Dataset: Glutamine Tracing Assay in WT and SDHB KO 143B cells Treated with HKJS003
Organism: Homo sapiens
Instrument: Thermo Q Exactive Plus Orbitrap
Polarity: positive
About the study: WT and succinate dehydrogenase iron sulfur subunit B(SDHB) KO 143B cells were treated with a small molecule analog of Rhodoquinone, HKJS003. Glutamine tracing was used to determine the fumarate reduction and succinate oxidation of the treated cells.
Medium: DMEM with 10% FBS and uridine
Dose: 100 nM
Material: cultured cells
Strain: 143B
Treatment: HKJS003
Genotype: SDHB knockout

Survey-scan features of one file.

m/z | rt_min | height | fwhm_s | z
188.111 | 6.39 | 4.8e4 | 28 | -
268.015 | 6.39 | 3.9e4 | 7 | -
266.161 | 6.39 | 3.6e4 | 7 | -
190.013 | 6.39 | 3.3e4 | 6 | -
222.097 | 6.39 | 3.1e4 | 10 | -
90.092 | 6.41 | 5.2e5 | 71 | -
118.081 | 6.41 | 2.3e5 | 16 | -
192.125 | 6.41 | 9.1e4 | 22 | -
297.243 | 6.41 | 4.3e4 | 33 | -
168.123 | 6.41 | 3.8e4 | 36 | -
202.043 | 6.43 | 1.7e5 | 22 | -
127.050 | 6.43 | 1.4e5 | 19 | -
247.083 | 6.43 | 1.3e5 | 17 | -
140.986 | 6.43 | 1.0e5 | 46 | -
274.045 | 6.43 | 8.4e4 | 14 | -
175.023 | 6.43 | 7.5e4 | 10 | -
178.024 | 6.43 | 5.5e4 | 14 | -
172.170 | 6.43 | 5.1e4 | 52 | -
176.092 | 6.43 | 4.8e4 | 23 | -
260.053 | 6.43 | 4.3e4 | 16 | -
251.201 | 6.43 | 3.6e4 | 28 | -
164.107 | 6.43 | 3.6e4 | 12 | -
244.079 | 6.46 | 5.4e5 | 19 | 1
245.076 | 6.46 | 2.8e5 | 19 | 1
301.111 | 6.46 | 2.2e5 | 14 | -
205.146 | 6.46 | 2.2e5 | 13 | -
257.074 | 6.46 | 1.5e5 | 14 | -
193.095 | 6.46 | 1.0e5 | 7 | -
204.087 | 6.46 | 9.2e4 | 26 | -
198.124 | 6.46 | 8.9e4 | 19 | -
227.114 | 6.46 | 7.2e4 | 23 | -
216.030 | 6.46 | 6.7e4 | 16 | -
72.078 | 6.46 | 6.5e4 | 13 | -
169.134 | 6.46 | 5.4e4 | 19 | -
761.588 | 6.46 | 5.0e4 | 17 | -
213.160 | 6.46 | 4.8e4 | 38 | -
273.048 | 6.46 | 4.5e4 | 13 | -
210.113 | 6.46 | 4.4e4 | 12 | -
383.218 | 6.46 | 4.2e4 | 23 | -
240.142 | 6.46 | 4.2e4 | 43 | -
